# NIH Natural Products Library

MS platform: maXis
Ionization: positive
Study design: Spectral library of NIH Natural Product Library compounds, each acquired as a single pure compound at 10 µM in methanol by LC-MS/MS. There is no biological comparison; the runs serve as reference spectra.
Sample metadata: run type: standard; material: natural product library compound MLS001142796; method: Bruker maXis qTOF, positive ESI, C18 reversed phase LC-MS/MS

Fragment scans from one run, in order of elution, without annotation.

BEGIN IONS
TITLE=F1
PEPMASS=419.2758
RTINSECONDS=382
419.2784 100
411.2159 18
371.2060 26
319.1462 18
222.9527 18
192.1006 15
171.0564 16
149.0282 20
136.0527 23
133.0997 17
END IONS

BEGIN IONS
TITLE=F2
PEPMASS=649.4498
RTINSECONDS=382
649.4542 100
537.3705 7
462.2878 7
390.9531 7
380.8427 7
352.6879 7
296.2959 7
243.9482 7
178.1143 8
170.0272 8
END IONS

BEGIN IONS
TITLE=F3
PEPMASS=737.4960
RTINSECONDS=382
737.4980 100
735.5305 37
687.3620 40
682.2007 39
565.1630 33
433.1579 35
420.1755 35
352.9571 36
325.1870 42
318.2082 33
END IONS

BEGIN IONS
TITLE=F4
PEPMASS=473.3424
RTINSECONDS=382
473.3477 100
468.7116 11
419.1685 10
379.9111 10
363.1515 12
344.3947 12
311.2947 14
261.8246 12
220.0646 11
174.0105 11
END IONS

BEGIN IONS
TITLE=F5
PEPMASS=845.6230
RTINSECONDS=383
705.3316 28
539.3839 40
538.4005 51
537.3940 100
536.6096 28
434.7666 27
371.1552 44
332.2196 31
309.8040 33
197.9792 30
END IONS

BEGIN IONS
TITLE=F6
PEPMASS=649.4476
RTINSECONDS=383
649.4502 100
647.4059 8
612.2853 8
611.9948 6
533.2629 6
393.2190 6
338.1955 6
156.9543 7
132.9872 6
132.9092 6
END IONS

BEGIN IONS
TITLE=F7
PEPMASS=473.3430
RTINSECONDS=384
473.3462 100
450.1765 10
433.2614 9
419.1805 8
371.1561 10
365.3279 12
365.2062 8
324.8998 9
195.1052 11
115.9678 8
END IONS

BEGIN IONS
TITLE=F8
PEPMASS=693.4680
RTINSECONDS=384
691.9246 77
473.2554 73
410.3122 73
386.2606 81
371.1598 100
345.1743 79
235.1020 73
226.9510 87
189.1384 75
133.9783 94
END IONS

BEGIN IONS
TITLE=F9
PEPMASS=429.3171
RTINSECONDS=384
429.3188 100
400.8450 14
372.1729 12
365.1301 11
343.2173 10
341.0931 13
324.3476 14
312.3019 13
311.2915 13
173.0771 14
END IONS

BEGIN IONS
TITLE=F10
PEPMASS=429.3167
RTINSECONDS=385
429.3209 100
372.1804 17
346.3030 12
312.2926 14
311.2979 17
290.0189 15
282.1118 15
273.9976 13
259.1327 14
243.0506 14
END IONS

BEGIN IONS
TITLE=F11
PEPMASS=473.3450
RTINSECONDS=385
473.3494 100
387.0079 44
305.1866 42
266.9537 49
247.1636 42
224.9153 44
217.0926 49
169.0630 37
136.9199 46
133.9667 46
END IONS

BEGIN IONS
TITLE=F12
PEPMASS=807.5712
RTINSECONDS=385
540.3987 4
539.3987 12
538.8762 4
538.4011 35
537.3948 100
536.3893 4
369.2021 6
293.1762 7
272.9378 4
223.9492 4
END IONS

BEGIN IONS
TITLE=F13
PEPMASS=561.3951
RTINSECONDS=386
561.4008 100
385.1755 4
371.1660 4
361.3331 5
293.1727 7
288.2084 6
271.2536 5
233.1955 5
158.9203 5
135.0817 5
END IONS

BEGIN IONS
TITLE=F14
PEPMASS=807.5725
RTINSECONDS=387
657.7215 8
539.4015 18
538.3997 53
537.3955 100
522.8536 11
432.4248 8
372.1689 8
301.7887 8
231.0184 8
207.1507 8
END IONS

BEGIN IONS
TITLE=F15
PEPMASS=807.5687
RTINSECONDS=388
540.3775 18
539.3987 32
538.3977 19
537.3962 100
480.6833 20
472.8370 23
289.1651 21
164.9809 19
158.9653 17
125.0685 31
END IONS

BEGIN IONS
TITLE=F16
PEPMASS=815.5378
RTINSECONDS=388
539.3938 30
538.3973 33
537.3925 100
410.4811 10
409.1927 11
314.7451 10
298.2378 13
297.1904 11
238.1081 11
133.0881 11
END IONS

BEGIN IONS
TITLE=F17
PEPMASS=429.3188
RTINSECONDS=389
429.3195 100
390.0044 21
311.2925 29
311.1641 13
226.9474 13
223.2822 13
210.1373 20
159.0882 14
158.9677 13
132.0796 13
END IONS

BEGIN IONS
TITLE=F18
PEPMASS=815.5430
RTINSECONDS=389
732.2455 17
550.9304 15
541.1825 17
539.3914 16
538.3980 68
537.3923 100
423.8011 17
301.1421 27
221.0751 16
162.9344 14
END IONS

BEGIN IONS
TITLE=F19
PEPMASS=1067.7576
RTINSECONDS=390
555.3590 45
554.3895 26
554.3541 44
553.3686 100
537.3900 29
527.1942 20
473.5490 18
418.8254 17
372.8905 23
313.1544 20
END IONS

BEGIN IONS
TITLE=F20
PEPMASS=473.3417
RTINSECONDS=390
473.3467 100
471.3256 8
379.8367 9
367.1709 8
337.7705 7
322.3358 11
240.9109 3
237.1324 6
215.8303 8
109.0400 12
END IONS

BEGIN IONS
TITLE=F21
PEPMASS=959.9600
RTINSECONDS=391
774.7508 47
638.3671 44
538.3925 64
537.3993 69
532.0311 57
450.9108 48
412.1884 100
399.8568 52
389.9063 46
158.9652 47
END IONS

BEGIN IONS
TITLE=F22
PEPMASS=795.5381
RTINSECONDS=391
795.5439 100
792.2712 24
764.3491 16
654.3765 16
538.4180 16
537.4062 41
338.9897 18
231.9629 17
161.0195 19
158.9652 17
END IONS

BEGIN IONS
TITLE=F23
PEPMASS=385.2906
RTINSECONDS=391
385.2943 100
373.2597 11
324.3506 12
194.9132 10
182.9892 13
181.0318 10
178.1194 11
165.0729 11
137.0572 12
109.0608 11
END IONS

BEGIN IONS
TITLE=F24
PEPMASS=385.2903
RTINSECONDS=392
385.2954 100
327.2354 11
310.1434 10
275.2036 12
252.0939 15
220.9509 11
181.0961 12
153.0513 11
112.9526 12
109.0679 18
END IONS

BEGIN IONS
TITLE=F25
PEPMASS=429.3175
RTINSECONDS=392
429.3196 100
427.2952 7
354.8098 7
333.1048 7
312.2852 11
311.2949 12
302.1481 6
290.1575 10
184.9004 8
140.9619 8
END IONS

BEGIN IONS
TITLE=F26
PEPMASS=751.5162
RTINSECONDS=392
751.5165 100
749.4869 8
720.9209 9
639.6249 8
622.2729 8
621.0422 11
611.4771 8
550.7952 8
377.1767 9
270.1171 9
END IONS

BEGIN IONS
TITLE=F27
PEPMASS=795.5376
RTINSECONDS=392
795.5417 100
539.4127 29
537.3831 57
506.9699 27
450.7926 26
448.0796 25
370.4427 30
345.8509 28
315.1936 26
277.9981 26
END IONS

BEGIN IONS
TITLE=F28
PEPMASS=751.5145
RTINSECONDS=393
751.5209 100
540.4003 11
538.3983 9
464.8903 9
425.2322 14
412.2044 9
386.8507 8
371.1822 9
339.8733 11
236.9913 11
END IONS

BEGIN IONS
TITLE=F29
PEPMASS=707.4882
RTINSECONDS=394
707.4962 100
589.3904 5
538.4071 6
537.3778 10
491.8611 6
426.1069 5
335.2294 5
305.1618 6
263.1009 5
128.9510 5
END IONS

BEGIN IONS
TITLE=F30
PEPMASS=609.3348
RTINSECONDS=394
609.3409 100
607.4331 33
590.2556 33
539.3896 54
513.8131 37
370.8985 40
282.2751 37
223.0860 39
178.9490 36
172.1302 51
END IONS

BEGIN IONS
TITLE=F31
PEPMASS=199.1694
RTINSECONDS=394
184.1001 36
183.0975 39
172.0936 42
169.0806 100
168.0860 48
158.9727 48
END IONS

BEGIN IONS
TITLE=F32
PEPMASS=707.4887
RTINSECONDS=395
707.4917 100
698.3301 5
684.8006 5
661.4720 4
584.1304 5
539.0822 5
537.4523 5
525.2844 6
158.9651 4
157.1036 5
END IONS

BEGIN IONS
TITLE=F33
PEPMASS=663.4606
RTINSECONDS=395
663.4634 100
620.8929 4
605.2520 4
532.9354 4
527.2534 4
395.7639 5
236.9912 4
217.0892 4
164.9296 4
112.9567 4
END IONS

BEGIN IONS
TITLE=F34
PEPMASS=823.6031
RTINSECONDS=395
539.3954 15
538.4007 26
537.3941 100
371.1545 15
308.1450 12
299.9584 12
265.9558 13
171.0794 15
148.0454 14
133.9826 14
END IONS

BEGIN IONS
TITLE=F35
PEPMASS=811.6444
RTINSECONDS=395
777.7168 21
539.3843 43
538.4019 51
537.3976 100
401.1550 36
371.1897 24
342.1923 23
294.2261 20
137.1037 20
123.9380 18
END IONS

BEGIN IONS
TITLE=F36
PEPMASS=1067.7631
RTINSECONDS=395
819.2516 24
569.4327 30
555.3714 44
554.3813 51
553.3616 100
463.9741 27
317.9164 24
313.1789 39
218.9877 21
123.0423 21
END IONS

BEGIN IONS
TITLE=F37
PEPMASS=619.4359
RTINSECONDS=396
619.4391 100
616.6010 6
538.3890 8
437.2427 8
395.0912 5
363.1508 6
330.0929 6
277.1392 5
240.9636 14
134.9473 6
END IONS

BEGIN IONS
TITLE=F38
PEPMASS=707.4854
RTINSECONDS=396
707.4955 100
579.6897 21
538.3942 25
442.1002 21
338.0192 25
221.0159 21
184.8949 21
158.1031 19
149.0716 20
132.9893 23
END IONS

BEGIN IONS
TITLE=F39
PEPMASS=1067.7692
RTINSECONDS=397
774.3297 19
556.3721 18
555.3609 33
554.3625 41
553.3682 100
387.1483 21
376.8983 18
359.6774 19
276.0502 19
132.9893 18
END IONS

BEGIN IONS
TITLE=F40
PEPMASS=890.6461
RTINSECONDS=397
537.4002 57
378.2016 25
377.2476 83
376.2487 100
376.0988 28
371.1707 36
316.8280 33
304.9880 28
270.1300 27
264.9368 30
END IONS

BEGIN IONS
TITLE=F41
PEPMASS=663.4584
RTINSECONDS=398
537.4008 88
402.8116 95
327.0736 91
310.2839 88
265.9627 91
264.8733 100
262.2013 95
258.1211 95
236.1559 91
188.9932 93
END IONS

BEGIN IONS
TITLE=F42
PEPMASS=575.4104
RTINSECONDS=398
575.4144 100
458.1798 7
425.2030 7
390.8622 6
384.2602 6
354.2255 6
240.9627 6
218.1642 7
209.0283 6
184.1030 8
END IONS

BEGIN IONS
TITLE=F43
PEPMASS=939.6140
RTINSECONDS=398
870.0677 4
829.9861 5
538.4068 12
537.3944 38
427.2274 7
426.2159 13
425.2173 100
424.9947 5
365.1956 18
149.9137 6
END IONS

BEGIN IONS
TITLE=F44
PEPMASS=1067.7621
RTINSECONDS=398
554.3729 81
553.3716 100
553.0446 40
552.3989 44
551.4153 48
537.4074 58
423.3141 42
399.2485 46
226.9375 40
133.9828 38
END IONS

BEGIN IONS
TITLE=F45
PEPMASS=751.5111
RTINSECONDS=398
751.5131 100
564.7840 14
540.4009 15
538.4086 27
484.7808 12
461.1198 18
342.2186 13
315.2044 16
230.9396 20
128.9557 16
END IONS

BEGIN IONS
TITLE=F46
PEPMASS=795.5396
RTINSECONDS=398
795.5478 77
645.1337 39
634.6418 41
538.4017 71
537.3961 100
395.9348 49
324.9426 46
309.8668 50
306.1155 49
283.0183 41
END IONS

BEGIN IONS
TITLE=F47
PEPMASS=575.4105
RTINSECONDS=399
575.4145 100
564.2405 3
536.1760 3
519.6909 3
488.0072 4
481.9019 4
425.0811 4
345.2112 5
240.9598 3
215.0243 3
END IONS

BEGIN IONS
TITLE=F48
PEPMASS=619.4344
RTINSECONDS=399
619.4382 100
601.7134 12
579.3505 16
577.3517 13
537.3947 26
409.0714 13
287.0674 12
192.9566 11
170.9311 13
168.9351 23
END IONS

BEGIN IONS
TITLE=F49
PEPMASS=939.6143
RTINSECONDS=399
668.8803 14
537.3918 55
429.2521 13
426.2136 46
425.2986 15
425.2136 100
422.3202 14
365.1938 27
281.1565 14
144.0268 20
END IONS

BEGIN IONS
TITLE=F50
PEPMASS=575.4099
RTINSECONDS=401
575.4132 100
562.7189 10
498.6738 11
473.3806 10
467.8885 10
409.1275 9
374.8112 12
306.3558 9
301.2045 10
180.1066 11
END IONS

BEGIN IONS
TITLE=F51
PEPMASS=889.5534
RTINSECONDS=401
539.4217 16
538.3945 37
537.3919 100
508.2347 20
376.3107 19
363.8114 16
330.1439 18
304.0262 18
233.8858 18
157.0914 15
END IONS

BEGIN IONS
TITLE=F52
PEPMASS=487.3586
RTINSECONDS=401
487.3608 100
385.1892 9
384.2874 11
316.9311 9
307.8975 12
305.1586 9
303.0727 9
293.2101 9
150.0429 9
115.9656 11
END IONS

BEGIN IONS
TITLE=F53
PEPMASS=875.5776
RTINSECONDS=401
539.3890 29
538.3930 77
537.3942 100
446.7916 22
362.1837 24
361.1781 53
254.1427 20
216.1200 24
190.1277 21
189.1311 21
END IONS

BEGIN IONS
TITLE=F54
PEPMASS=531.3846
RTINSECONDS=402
531.3877 100
405.7210 12
398.3464 11
385.1660 10
347.1888 11
173.0823 10
143.0158 18
140.1268 11
128.8947 11
111.1155 11
END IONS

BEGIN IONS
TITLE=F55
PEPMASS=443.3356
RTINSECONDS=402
443.3342 100
377.2312 11
292.9445 13
265.0354 12
242.1949 8
187.0720 10
133.9736 9
107.1221 7
107.0850 8
97.9938 10
END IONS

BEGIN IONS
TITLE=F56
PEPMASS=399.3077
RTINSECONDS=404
399.3105 100
397.1914 10
354.9303 11
330.2562 6
283.2644 20
246.9415 8
153.9715 14
117.8745 9
114.9861 15
95.0840 12
END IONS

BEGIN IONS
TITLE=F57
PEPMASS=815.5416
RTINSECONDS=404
729.3092 33
539.4011 43
538.4086 79
537.3966 100
409.1278 32
406.8444 43
386.1781 33
385.2872 35
311.3016 44
185.8952 32
END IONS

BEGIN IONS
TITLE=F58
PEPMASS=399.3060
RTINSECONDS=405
399.3079 100
394.9256 10
311.2979 7
294.1754 10
287.1584 7
278.7654 6
221.9107 6
217.1072 8
151.1127 8
112.0997 5
END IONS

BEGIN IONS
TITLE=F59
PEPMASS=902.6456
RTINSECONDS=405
539.4032 9
538.3998 13
537.3980 24
391.2637 9
389.2467 16
388.2467 100
385.1760 5
277.1236 9
212.1272 5
194.1165 5
END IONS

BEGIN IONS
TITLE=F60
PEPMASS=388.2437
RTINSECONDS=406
388.2480 42
386.1879 41
359.8177 43
296.3370 46
276.1150 68
249.1954 55
207.1765 47
176.1149 100
121.1009 75
111.0445 75
END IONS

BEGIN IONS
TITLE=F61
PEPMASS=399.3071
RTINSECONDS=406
399.3114 100
337.1824 11
311.2946 12
284.3258 12
283.2630 18
277.0105 7
270.8343 6
268.8922 14
231.0880 17
108.0697 9
END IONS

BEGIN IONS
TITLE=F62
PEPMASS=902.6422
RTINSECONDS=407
539.3816 35
538.4026 73
537.3946 100
388.2483 53
387.9522 35
385.1811 50
276.1135 42
188.2280 30
176.1092 30
167.1046 33
END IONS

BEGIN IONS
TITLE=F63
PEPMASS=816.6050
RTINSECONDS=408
599.3139 11
540.3915 15
539.3806 30
538.4017 26
537.5042 11
537.3950 100
518.0453 13
312.1625 9
158.9655 12
133.9829 11
END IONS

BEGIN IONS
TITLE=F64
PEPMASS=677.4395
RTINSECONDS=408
677.4456 100
538.3716 36
537.4005 36
446.4512 34
338.1076 33
318.8901 35
252.0816 33
184.8844 31
175.0359 36
145.9488 42
END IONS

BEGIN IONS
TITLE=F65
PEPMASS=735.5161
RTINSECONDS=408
735.5267 100
724.6674 27
640.9956 22
555.0594 29
379.9304 20
257.0831 31
252.8785 22
245.8699 27
184.9845 25
131.0434 24
END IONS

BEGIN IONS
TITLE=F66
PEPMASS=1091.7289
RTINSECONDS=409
649.8381 23
579.3430 47
578.3428 23
577.3284 100
566.0756 23
471.8184 24
305.8646 35
289.9406 28
242.9634 25
128.9556 29
END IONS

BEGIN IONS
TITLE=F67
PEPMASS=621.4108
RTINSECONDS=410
621.4178 84
619.4214 74
614.4828 53
579.3266 75
577.3150 86
571.4058 68
371.1057 51
242.9541 100
240.9607 91
162.9472 56
END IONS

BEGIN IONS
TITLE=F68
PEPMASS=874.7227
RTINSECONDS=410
871.3885 29
831.5229 26
539.3943 38
538.4053 54
537.3988 100
361.2532 34
257.8652 30
161.0195 37
158.9653 34
128.9578 24
END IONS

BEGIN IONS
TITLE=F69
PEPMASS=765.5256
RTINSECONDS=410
765.5315 100
746.1471 18
539.3954 19
538.4067 21
537.3991 18
501.3260 26
305.2037 20
250.1845 26
226.9518 17
106.0637 23
END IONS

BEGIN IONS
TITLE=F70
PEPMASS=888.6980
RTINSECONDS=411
719.3456 14
539.4018 20
537.3872 14
493.1335 14
383.2623 15
375.3058 31
375.2545 23
374.3053 100
373.3098 15
367.8846 16
END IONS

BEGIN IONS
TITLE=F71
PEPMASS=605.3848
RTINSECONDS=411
540.4238 34
538.4022 42
537.3943 100
410.1425 29
363.0032 25
338.2281 28
262.9268 26
233.0130 29
222.9911 25
177.1088 25
END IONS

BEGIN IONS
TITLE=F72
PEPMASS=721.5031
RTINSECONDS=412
721.5079 100
526.3135 7
503.5303 6
444.2629 8
403.8751 8
354.8778 8
273.1450 8
269.8983 7
129.9952 8
96.9210 8
END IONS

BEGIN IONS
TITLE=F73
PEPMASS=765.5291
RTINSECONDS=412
765.5391 100
537.3940 26
519.2147 26
353.2150 22
301.8994 25
252.1638 23
250.1848 34
200.8600 24
162.9448 21
135.0193 23
END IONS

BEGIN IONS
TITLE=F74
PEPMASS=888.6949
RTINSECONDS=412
537.4034 45
441.1515 18
389.1841 18
376.2925 17
375.3090 15
374.3069 100
371.1715 18
371.0602 15
129.9861 14
107.9704 21
END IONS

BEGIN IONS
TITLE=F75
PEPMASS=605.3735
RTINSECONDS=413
538.4023 46
537.3967 100
536.1899 26
497.3727 28
333.8139 29
310.3226 32
299.3286 32
263.9511 26
158.9604 29
143.0134 28
END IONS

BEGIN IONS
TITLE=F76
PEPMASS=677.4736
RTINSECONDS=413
629.7279 85
571.3588 80
537.3685 100
492.3430 95
437.2265 85
421.3469 73
339.1989 78
336.1925 75
197.9788 80
158.9604 80
END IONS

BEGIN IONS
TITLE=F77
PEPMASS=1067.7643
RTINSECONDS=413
858.1570 28
688.7502 25
652.4084 21
555.3813 42
555.3108 21
555.2720 33
554.3732 80
553.3685 100
551.4153 29
537.4094 22
END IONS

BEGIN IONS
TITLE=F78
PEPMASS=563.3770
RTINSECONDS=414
563.3826 56
561.3900 100
483.8129 64
463.3321 35
456.8730 32
334.1557 34
334.0938 34
293.1523 34
257.1341 31
226.9435 38
END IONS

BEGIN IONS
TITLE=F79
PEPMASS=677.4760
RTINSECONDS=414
677.4844 100
645.0637 4
593.7095 5
573.2066 4
537.4041 7
451.9562 4
285.1588 5
285.1118 4
181.1178 5
149.9431 4
END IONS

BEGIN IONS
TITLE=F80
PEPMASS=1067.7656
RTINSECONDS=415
555.3701 29
555.2797 68
554.3835 64
553.3697 100
537.8229 23
537.3928 30
433.3817 27
367.2250 20
355.0729 23
298.0286 24
END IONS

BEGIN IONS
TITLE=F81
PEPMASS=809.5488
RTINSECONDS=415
807.5382 96
537.4112 83
385.1975 81
320.9336 88
317.2397 75
303.1493 81
301.1496 81
298.9810 75
297.2560 100
220.9395 83
END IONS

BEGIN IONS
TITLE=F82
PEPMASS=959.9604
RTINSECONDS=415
580.1606 53
537.4075 100
532.3076 49
432.9095 48
414.2404 47
383.2196 50
372.9413 51
340.2117 50
186.0662 52
158.9597 67
END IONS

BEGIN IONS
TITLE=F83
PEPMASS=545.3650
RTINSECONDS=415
545.3649 100
543.4037 38
543.3712 37
331.1467 43
250.0948 42
201.0519 40
164.9374 43
162.9373 48
158.9784 41
125.0976 57
END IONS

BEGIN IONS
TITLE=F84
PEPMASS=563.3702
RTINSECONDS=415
561.3839 78
486.7860 76
405.8777 73
371.2137 75
347.1667 71
320.1675 80
257.0609 78
173.0588 98
155.0725 93
103.8901 100
END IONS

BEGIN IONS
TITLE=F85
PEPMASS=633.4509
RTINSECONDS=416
633.4545 100
631.4823 5
343.2129 6
316.3469 5
311.0487 6
301.1460 5
199.1767 5
180.9544 5
133.9944 6
107.9662 6
END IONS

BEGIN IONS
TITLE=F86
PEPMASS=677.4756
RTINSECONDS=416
677.4844 100
675.4620 36
538.4093 29
537.3872 23
533.0928 23
385.1777 18
360.9435 26
316.1487 23
185.8843 19
141.0471 18
END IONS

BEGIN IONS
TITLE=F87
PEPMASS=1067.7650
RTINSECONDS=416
555.2631 27
554.3708 51
553.3724 100
551.4266 24
551.1088 28
537.4000 40
470.4668 23
423.7936 27
374.7305 24
158.9629 24
END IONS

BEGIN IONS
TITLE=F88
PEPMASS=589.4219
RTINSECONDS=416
589.4291 100
586.3223 9
546.3860 9
545.7535 12
545.3770 10
526.7108 12
493.9431 11
393.2167 12
155.0427 14
142.9444 9
END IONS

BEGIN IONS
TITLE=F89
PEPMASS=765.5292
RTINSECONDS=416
765.5363 100
763.5194 12
763.3984 13
634.2717 11
537.3926 12
329.2514 12
311.0733 9
302.8996 9
299.0910 11
220.9334 11
END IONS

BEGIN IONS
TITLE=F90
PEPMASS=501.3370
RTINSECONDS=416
501.3386 100
481.2293 39
472.1994 37
357.0149 30
276.9905 43
221.0340 47
212.1650 46
185.1551 35
158.9680 42
129.9884 42
END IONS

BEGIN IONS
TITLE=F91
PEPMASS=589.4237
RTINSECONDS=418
589.4298 100
587.3874 5
582.3767 4
373.7907 5
356.0857 4
256.2602 4
184.8912 4
181.9542 5
136.1106 5
128.9553 5
END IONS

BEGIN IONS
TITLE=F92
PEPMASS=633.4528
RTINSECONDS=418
633.4554 100
631.3518 30
600.3906 35
537.4048 30
537.3652 27
375.3044 48
307.2551 27
227.9605 30
216.9839 32
122.0993 31
END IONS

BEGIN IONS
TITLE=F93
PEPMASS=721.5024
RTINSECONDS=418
721.5057 100
719.4791 14
685.3849 11
457.8986 11
366.6754 14
346.2435 11
299.1906 10
286.2080 10
267.1812 11
226.9509 14
END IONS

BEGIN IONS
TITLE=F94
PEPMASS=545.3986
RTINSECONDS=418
545.4034 100
543.8020 8
512.3123 7
478.0600 9
353.2745 8
283.2483 12
268.3048 8
137.0643 10
121.1051 9
119.0854 9
END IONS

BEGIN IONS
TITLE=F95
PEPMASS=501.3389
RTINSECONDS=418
501.3390 100
472.2553 56
469.9442 70
458.1414 56
269.8719 50
260.9040 65
258.0891 65
184.8923 55
182.1556 54
162.0364 62
END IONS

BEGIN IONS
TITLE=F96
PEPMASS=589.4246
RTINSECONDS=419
589.4309 100
574.3119 12
504.9824 14
417.2469 14
400.2711 13
337.8585 16
137.0643 15
131.0798 17
131.0638 17
103.0357 13
END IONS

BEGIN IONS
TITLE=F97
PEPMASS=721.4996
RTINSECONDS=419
721.5070 100
650.3966 24
621.3699 20
611.9450 19
538.4039 22
537.4214 18
497.7630 21
390.9015 19
386.2015 23
274.8909 18
END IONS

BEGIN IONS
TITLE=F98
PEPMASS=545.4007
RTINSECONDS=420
545.4024 100
543.1895 14
542.3919 14
422.6754 17
406.8199 16
330.1184 15
329.1154 30
133.1041 15
119.0876 21
107.9723 17
END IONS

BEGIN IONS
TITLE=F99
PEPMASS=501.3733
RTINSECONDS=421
501.3757 100
494.3762 6
463.8332 7
378.1476 6
341.2545 6
335.1203 6
320.7157 7
270.7029 7
220.9332 6
171.0692 7
END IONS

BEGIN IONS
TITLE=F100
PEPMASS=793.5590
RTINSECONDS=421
793.5692 100
573.8349 18
564.5095 18
539.4029 19
538.3980 20
537.3976 50
431.9238 18
374.2987 20
259.9404 14
129.9883 22
END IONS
